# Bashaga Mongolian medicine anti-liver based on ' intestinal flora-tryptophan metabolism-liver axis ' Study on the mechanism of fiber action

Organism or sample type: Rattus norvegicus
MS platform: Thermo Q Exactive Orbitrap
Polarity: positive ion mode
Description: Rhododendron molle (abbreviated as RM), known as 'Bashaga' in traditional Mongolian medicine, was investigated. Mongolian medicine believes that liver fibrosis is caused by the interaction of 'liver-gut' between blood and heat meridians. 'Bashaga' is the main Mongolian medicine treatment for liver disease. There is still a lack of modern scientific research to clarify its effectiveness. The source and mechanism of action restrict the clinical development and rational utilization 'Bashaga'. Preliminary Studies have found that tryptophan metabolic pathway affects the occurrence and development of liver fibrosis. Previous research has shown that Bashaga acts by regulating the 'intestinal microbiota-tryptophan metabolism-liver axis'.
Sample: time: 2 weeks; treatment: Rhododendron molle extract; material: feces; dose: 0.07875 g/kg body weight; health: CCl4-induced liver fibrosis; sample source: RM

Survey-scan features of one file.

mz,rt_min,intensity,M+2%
433.332,4.44,7.0e5,-
504.241,4.44,4.7e5,-
447.242,4.44,4.7e5,-
153.993,4.44,2.8e5,-
143.997,4.44,2.5e5,-
343.227,4.44,2.2e5,-
384.395,4.47,7.0e5,-
439.284,4.51,4.4e5,-
104.031,4.51,3.0e5,-
195.994,4.51,2.4e5,-
331.227,4.54,1.8e6,-
487.305,4.54,1.6e6,-
114.092,4.54,1.3e6,-
295.227,4.54,1.3e6,-
347.306,4.54,1.1e6,-
353.231,4.54,1.0e6,-
615.233,4.54,5.9e5,-
385.274,4.54,5.4e5,-
501.283,4.54,3.4e5,-
158.986,4.54,3.2e5,-
435.289,4.54,2.7e5,-
381.226,4.54,2.7e5,-
460.314,4.54,2.6e5,-
303.196,4.54,2.3e5,-
243.102,4.58,2.3e6,-
253.097,4.58,1.3e6,-
123.044,4.58,7.1e5,-
457.367,4.58,4.5e5,-
147.044,4.58,3.8e5,-
491.335,4.62,2.4e6,-
437.302,4.62,2.2e6,-
431.277,4.62,2.2e6,-
351.253,4.62,2.2e6,-
293.650,4.62,2.2e6,-
313.216,4.62,2.1e6,-
415.321,4.62,2.1e6,-
294.651,4.62,1.9e6,-
277.676,4.62,1.8e6,-
319.242,4.62,1.7e6,-
448.782,4.62,1.6e6,-
453.300,4.62,1.6e6,-
456.768,4.62,1.5e6,-
246.121,4.62,1.3e6,-
445.256,4.62,1.3e6,-
173.133,4.62,1.2e6,-
345.279,4.62,1.2e6,-
550.246,4.62,1.2e6,-
453.336,4.62,1.1e6,-
461.326,4.62,1.1e6,-
161.133,4.62,1.1e6,-
534.274,4.62,1.1e6,-
501.320,4.62,1.0e6,-
289.216,4.62,1.0e6,-
267.195,4.62,1.0e6,-
147.117,4.62,1.0e6,-
274.156,4.62,9.8e5,-
273.137,4.62,9.4e5,-
247.169,4.62,9.4e5,-
547.360,4.62,8.7e5,-
315.232,4.62,8.6e5,-
464.218,4.62,8.4e5,-
445.332,4.62,8.1e5,-
213.164,4.62,7.8e5,-
327.268,4.62,7.5e5,-
195.138,4.62,7.5e5,-
381.279,4.62,7.4e5,-
325.200,4.62,7.3e5,-
247.141,4.62,6.9e5,-
199.148,4.62,6.4e5,-
395.241,4.62,6.4e5,-
255.127,4.62,6.4e5,-
295.648,4.62,6.2e5,-
306.178,4.62,6.2e5,-
273.185,4.62,6.1e5,-
301.216,4.62,6.1e5,-
264.132,4.62,5.8e5,-
399.290,4.62,5.6e5,-
549.377,4.62,5.6e5,-
241.195,4.62,5.2e5,-
407.294,4.62,5.1e5,-
417.300,4.62,4.9e5,-
259.169,4.62,4.8e5,-
325.252,4.62,4.3e5,-
375.215,4.62,4.1e5,-
171.117,4.62,3.8e5,-
217.159,4.62,3.8e5,-
133.065,4.62,3.7e5,-
165.127,4.62,3.7e5,-
515.335,4.62,3.5e5,-
261.185,4.62,3.4e5,-
515.299,4.62,3.4e5,-
107.086,4.62,3.3e5,-
476.309,4.62,3.3e5,-
425.230,4.62,3.1e5,-
305.211,4.62,3.0e5,-
442.280,4.62,2.9e5,-
143.086,4.62,2.5e5,-
123.081,4.62,2.4e5,-
425.305,4.65,1.8e6,-
485.326,4.65,1.5e6,-
503.336,4.65,1.5e6,-
359.149,4.65,1.3e6,-
242.248,4.65,1.1e6,-
467.316,4.65,1.1e6,-
299.128,4.65,9.8e5,-
410.411,4.65,9.2e5,-
337.237,4.65,8.9e5,-
365.232,4.65,8.3e5,-
484.363,4.65,8.1e5,-
486.329,4.65,8.0e5,-
143.070,4.65,5.9e5,-
488.309,4.65,5.9e5,-
329.211,4.65,5.8e5,-
307.190,4.65,5.7e5,-
427.354,4.65,5.0e5,-
257.226,4.65,5.0e5,-
273.221,4.65,4.4e5,-
389.195,4.65,3.9e5,-
289.180,4.65,3.9e5,-
496.309,4.65,3.8e5,-
419.242,4.65,3.7e5,-
276.659,4.65,3.6e5,-
325.678,4.65,3.5e5,-
419.279,4.65,3.2e5,-
179.143,4.65,3.1e5,-
543.329,4.65,2.5e5,-
403.353,4.69,2.1e6,-
230.248,4.69,1.2e6,-
505.315,4.69,1.1e6,-
427.267,4.69,5.1e5,-
379.247,4.69,3.3e5,-
305.247,4.69,3.1e5,-
549.340,4.69,3.1e5,-
459.347,4.72,2.3e6,-
411.326,4.72,1.7e6,-
177.055,4.72,1.5e6,-
461.300,4.72,1.4e6,-
374.304,4.72,9.4e5,-
439.357,4.72,4.7e5,-
422.312,4.72,2.8e5,-
121.958,4.72,2.5e5,-
245.190,4.72,1.8e5,-
253.216,4.76,1.7e6,-
298.274,4.76,1.6e6,-
280.263,4.76,1.4e6,-
411.358,4.76,1.3e6,-
235.206,4.76,9.6e5,-
475.305,4.76,7.8e5,-
151.075,4.76,5.6e5,-
151.112,4.76,5.5e5,-
130.967,4.76,2.4e5,-
487.342,4.79,1.8e6,-
167.143,4.79,1.8e6,-
355.295,4.79,1.5e6,-
149.133,4.79,1.2e6,-
185.154,4.79,1.2e6,-
673.289,4.79,9.6e5,-
373.306,4.79,9.5e5,-
596.351,4.79,7.5e5,-
383.294,4.79,6.3e5,-
505.352,4.79,3.9e5,-
359.258,4.79,3.3e5,-
377.231,4.79,3.2e5,-
125.096,4.79,2.5e5,-
111.985,4.79,2.2e5,-
311.237,4.83,2.1e6,-
193.122,4.83,1.6e6,-
451.320,4.83,1.4e6,-
358.168,4.83,1.3e6,-
315.253,4.83,1.1e6,-
227.164,4.83,1.0e6,-
175.148,4.83,9.9e5,-
425.342,4.83,9.8e5,-
303.170,4.83,9.2e5,-
283.242,4.83,9.1e5,-
319.696,4.83,8.9e5,-
333.263,4.83,7.8e5,-
345.275,4.83,7.1e5,-
464.320,4.83,6.8e5,-
326.105,4.83,6.0e5,-
538.353,4.83,5.7e5,-
530.390,4.83,5.3e5,-
317.247,4.83,4.3e5,-
556.363,4.83,3.8e5,-
136.022,4.83,3.8e5,-
272.258,4.83,3.6e5,-
371.220,4.83,3.4e5,-
261.221,4.83,3.4e5,-
446.309,4.83,3.3e5,-
153.091,4.83,2.1e5,-
195.994,4.83,2.0e5,-
442.301,4.87,2.4e6,-
455.352,4.87,1.9e6,-
437.341,4.87,1.3e6,-
480.314,4.87,1.2e6,-
473.362,4.87,1.2e6,-
361.285,4.87,9.5e5,-
447.256,4.87,5.1e5,-
323.183,4.87,5.0e5,-
425.274,4.87,4.3e5,-
326.703,4.87,3.0e5,-
491.373,4.87,2.9e5,-
307.263,4.87,2.6e5,-
289.252,4.87,2.6e5,-
132.531,4.87,2.6e5,-
178.991,4.87,2.3e5,-
123.049,4.87,2.2e5,-
118.123,4.87,1.9e5,-
265.151,4.90,1.2e6,-
104.507,4.90,3.5e5,-
349.237,4.90,2.4e5,-
306.190,4.90,2.2e5,-
271.115,4.94,1.0e6,-
254.248,4.94,8.0e5,-
363.216,4.94,3.4e5,-
550.246,4.94,2.9e5,-
317.680,4.94,2.1e5,-
409.310,4.97,1.0e6,-
365.277,4.97,9.9e5,-
258.243,4.97,3.8e5,-
533.382,4.97,3.7e5,-
465.331,4.97,3.6e5,-
460.328,4.97,3.3e5,-
256.146,4.97,3.3e5,-
435.347,4.97,2.5e5,-
285.185,4.97,1.8e5,-
257.190,4.97,1.7e5,-
211.133,4.97,1.6e5,-
240.232,5.01,2.0e6,-
426.321,5.01,7.8e5,-
314.305,5.01,5.6e5,-
630.333,5.01,3.0e5,-
461.288,5.01,2.4e5,-
153.993,5.01,2.4e5,-
263.200,5.01,2.0e5,-
102.533,5.01,1.9e5,-
500.322,5.01,1.8e5,-
429.261,5.05,6.1e5,-
413.268,5.05,5.7e5,-
163.039,5.05,4.8e5,-
399.289,5.05,3.3e5,-
113.017,5.05,3.2e5,-
718.422,5.05,2.0e5,-
321.168,5.05,1.8e5,-
378.311,5.08,1.8e6,-
288.290,5.08,1.5e6,-
456.281,5.08,9.8e5,-
363.253,5.08,9.8e5,-
385.343,5.08,9.7e5,-
389.196,5.08,8.5e5,-
269.211,5.08,7.4e5,-
251.201,5.08,7.0e5,-
461.236,5.08,5.9e5,-
305.186,5.08,5.5e5,-
544.369,5.08,3.8e5,-
104.031,5.08,3.7e5,-
200.247,5.08,3.4e5,-
439.254,5.08,3.2e5,-
723.376,5.08,2.9e5,-
171.035,5.08,2.9e5,-
162.055,5.08,2.8e5,-
383.258,5.08,2.7e5,-
284.657,5.08,2.5e5,-
433.295,5.08,2.5e5,-
102.014,5.08,2.0e5,-
199.975,5.08,1.9e5,-
422.244,5.12,1.5e6,-
293.186,5.12,1.5e6,-
444.226,5.12,1.1e6,-
345.087,5.12,1.1e6,-
184.003,5.12,8.4e5,-
102.510,5.12,6.6e5,-
114.017,5.12,5.6e5,-
130.065,5.12,5.1e5,-
480.353,5.12,4.9e5,-
165.091,5.12,4.7e5,-
201.993,5.12,4.0e5,-
370.246,5.12,3.4e5,-
115.016,5.12,2.9e5,-
225.029,5.12,2.9e5,-
351.232,5.12,2.1e5,-
142.976,5.12,2.1e5,-
183.010,5.12,2.0e5,-
251.164,5.12,2.0e5,-
452.324,5.12,2.0e5,-
164.981,5.12,1.7e5,-
278.196,5.12,1.6e5,-
499.340,5.15,9.7e5,-
256.263,5.15,9.6e5,-
110.522,5.15,6.0e5,-
130.008,5.15,5.7e5,-
477.358,5.15,5.0e5,-
354.191,5.15,3.1e5,-
199.988,5.15,2.6e5,-
112.520,5.15,1.8e5,-
482.330,5.19,1.0e6,-
330.300,5.19,6.5e5,-
520.226,5.19,5.2e5,-
445.256,5.19,4.2e5,-
410.327,5.19,2.7e5,-
323.258,5.19,2.2e5,-
369.227,5.19,1.6e5,-
421.310,5.23,2.1e6,-
318.688,5.23,2.0e6,-
405.312,5.23,9.7e5,-
480.314,5.23,9.0e5,-
439.356,5.23,8.8e5,-
457.367,5.23,8.1e5,-
275.651,5.23,7.2e5,-
382.332,5.23,6.0e5,-
200.228,5.23,3.7e5,-
421.346,5.23,2.9e5,-
205.122,5.23,2.7e5,-
516.337,5.23,2.6e5,-
343.227,5.23,1.8e5,-
375.253,5.23,1.6e5,-
318.300,5.26,1.7e6,-
122.547,5.26,1.7e6,-
393.315,5.26,1.6e6,-
139.018,5.26,1.5e6,-
313.237,5.26,1.1e6,-
476.345,5.26,7.2e5,-
593.333,5.26,7.1e5,-
146.118,5.26,5.7e5,-
150.027,5.26,5.3e5,-
231.174,5.26,4.2e5,-
190.050,5.26,4.0e5,-
382.222,5.26,3.7e5,-
264.143,5.26,3.3e5,-
121.029,5.26,2.4e5,-
259.169,5.26,2.0e5,-
191.179,5.26,1.8e5,-
381.262,5.26,1.7e5,-
417.300,5.26,1.7e5,-
172.206,5.26,1.7e5,-
124.040,5.26,1.6e5,-
256.300,5.30,2.1e6,-
228.196,5.30,1.5e6,-
311.698,5.30,1.3e6,-
207.174,5.30,1.1e6,-
474.357,5.30,5.6e5,-
490.324,5.30,5.3e5,-
131.534,5.30,5.1e5,-
309.279,5.30,4.0e5,-
445.358,5.30,4.0e5,-
389.320,5.30,3.0e5,-
435.288,5.30,2.1e5,-
464.320,5.30,2.0e5,-
220.154,5.30,2.0e5,-
489.357,5.33,2.0e6,-
353.230,5.33,1.9e6,-
517.316,5.33,1.6e6,-
363.300,5.33,1.4e6,-
467.315,5.33,1.1e6,-
505.296,5.33,7.1e5,-
325.696,5.33,6.7e5,-
193.159,5.33,6.6e5,-
250.178,5.33,6.4e5,-
482.348,5.33,4.8e5,-
103.508,5.33,4.7e5,-
233.190,5.33,4.3e5,-
693.329,5.33,3.9e5,-
413.342,5.33,3.2e5,-
200.230,5.33,3.2e5,-
245.190,5.33,3.0e5,-
409.257,5.33,2.8e5,-
125.038,5.33,2.6e5,-
504.339,5.33,2.4e5,-
423.362,5.33,2.1e5,-
307.227,5.33,1.9e5,-
459.273,5.33,1.8e5,-
361.273,5.33,1.6e5,-
268.263,5.37,2.2e6,-
433.331,5.37,1.9e6,64
280.263,5.37,1.9e6,-
298.274,5.37,1.6e6,-
286.274,5.37,1.4e6,-
277.667,5.37,9.7e5,-
910.723,5.37,8.7e5,-
688.374,5.37,3.7e5,-
143.981,5.37,1.9e5,-
277.216,5.41,2.3e6,-
295.227,5.41,1.7e6,-
441.300,5.41,1.2e6,-
366.311,5.41,8.8e5,-
272.258,5.41,6.8e5,-
292.263,5.41,4.4e5,-
164.067,5.41,3.7e5,-
239.143,5.41,2.8e5,-
313.216,5.41,2.6e5,-
239.164,5.41,2.0e5,-
295.190,5.44,1.3e6,-
412.254,5.44,1.2e6,-
404.327,5.44,1.2e6,-
310.274,5.44,9.1e5,-
242.284,5.44,7.3e5,-
277.180,5.44,7.1e5,-
403.284,5.44,5.7e5,-
448.390,5.44,4.8e5,-
412.291,5.44,4.0e5,-
